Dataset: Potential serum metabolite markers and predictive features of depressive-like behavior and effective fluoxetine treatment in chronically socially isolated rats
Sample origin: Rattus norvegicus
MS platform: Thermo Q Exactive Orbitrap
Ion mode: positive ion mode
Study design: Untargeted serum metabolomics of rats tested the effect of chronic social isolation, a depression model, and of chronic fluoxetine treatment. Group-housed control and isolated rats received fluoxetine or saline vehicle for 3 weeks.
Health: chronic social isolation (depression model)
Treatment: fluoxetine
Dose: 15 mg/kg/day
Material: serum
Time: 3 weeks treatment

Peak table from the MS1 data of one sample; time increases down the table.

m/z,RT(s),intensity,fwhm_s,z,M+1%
206.073,259,3.1e4,13,-,-
204.087,259,2.5e4,33,-,-
232.154,263,3.6e5,13,-,-
375.336,263,2.2e5,13,-,-
454.294,263,1.8e5,13,-,-
515.314,263,1.7e5,30,-,-
194.117,263,1.3e5,23,-,-
235.089,263,1.1e5,20,-,-
83.068,263,9.8e4,40,-,-
146.060,263,9.5e4,17,-,-
166.065,263,9.0e4,43,-,-
63.274,263,8.7e4,17,-,-
132.081,263,8.2e4,20,-,-
505.192,263,8.0e4,10,-,-
162.055,263,6.8e4,17,-,-
305.086,263,6.1e4,20,-,-
61.041,263,6.0e4,27,-,-
82.042,263,5.8e4,244,-,-
180.047,263,5.5e4,17,-,-
214.216,263,4.0e4,13,-,-
220.081,263,2.9e4,47,-,-
134.096,263,1.6e4,20,-,-
188.201,266,3.5e5,13,-,-
233.113,266,2.2e5,13,-,-
137.046,266,1.6e5,13,-,-
151.058,266,1.2e5,53,-,-
229.118,266,9.7e4,20,-,-
256.262,266,9.5e4,17,-,-
265.129,266,7.7e4,20,-,-
217.056,266,6.0e4,13,-,-
83.047,266,3.6e4,60,-,-
209.138,266,3.5e4,50,-,-
136.021,266,3.2e4,66,-,-
60.081,266,3.2e4,43,-,-
117.057,266,3.0e4,23,-,-
133.063,266,3.0e4,37,-,-
536.264,266,2.9e4,13,-,-
83.046,266,2.8e4,23,-,-
304.128,269,2.6e5,17,1,21
68.567,269,1.1e5,13,-,-
292.147,269,8.3e4,13,-,-
132.044,269,7.8e4,20,-,-
414.130,269,7.5e4,50,1,34
180.138,269,6.6e4,60,-,-
227.083,269,5.3e4,40,-,-
343.339,269,5.2e4,37,-,-
247.128,269,4.0e4,13,-,-
202.143,269,3.5e4,13,-,-
139.123,269,2.6e4,13,-,-
96.057,269,2.5e4,43,-,-
144.081,269,1.8e4,27,-,-
104.107,273,1.0e6,33,-,-
74.096,273,6.3e5,36,-,-
108.068,273,3.6e5,286,-,-
423.230,273,3.1e5,17,1,22
184.060,273,1.1e5,50,-,-
200.092,273,8.3e4,27,-,-
244.263,273,7.5e4,17,-,-
83.081,273,5.0e4,27,-,-
272.123,273,4.5e4,13,-,-
267.133,273,4.3e4,36,-,-
211.108,273,4.0e4,20,-,-
309.155,273,2.4e4,13,-,-
80.037,273,2.3e4,57,-,-
197.068,273,2.2e4,17,-,-
150.055,276,1.2e6,53,-,-
168.065,276,1.2e6,53,1,9
449.246,276,7.0e5,17,1,23
88.039,276,6.7e5,30,-,-
60.045,276,6.3e5,40,-,-
329.109,276,4.7e5,17,1,13
230.248,276,4.1e5,13,1,14
400.115,276,3.8e5,40,1,18
334.294,276,3.7e5,17,1,20
86.060,276,3.1e5,76,-,-
148.042,276,2.2e5,93,-,-
239.120,276,2.0e5,17,-,-
120.055,276,1.3e5,254,-,-
196.169,276,1.3e5,17,-,-
279.115,276,1.2e5,17,-,-
423.194,276,1.1e5,27,-,-
227.138,276,9.2e4,27,-,-
434.383,276,8.3e4,13,-,-
153.066,276,7.8e4,56,-,-
122.060,276,7.2e4,53,-,-
281.106,276,7.1e4,17,-,-
132.065,276,6.6e4,13,-,-
120.065,276,5.6e4,40,-,-
600.373,276,5.4e4,20,-,-
152.050,276,5.3e4,40,-,-
133.052,276,4.8e4,17,-,-
516.317,276,4.5e4,27,-,-
134.064,276,4.3e4,17,-,-
131.089,276,3.9e4,53,-,-
278.032,276,2.7e4,17,-,-
283.122,276,2.5e4,23,-,-
312.129,279,6.2e5,17,1,12
175.086,279,4.2e5,17,1,9
138.128,279,3.7e5,17,-,-
180.088,279,3.4e5,17,-,-
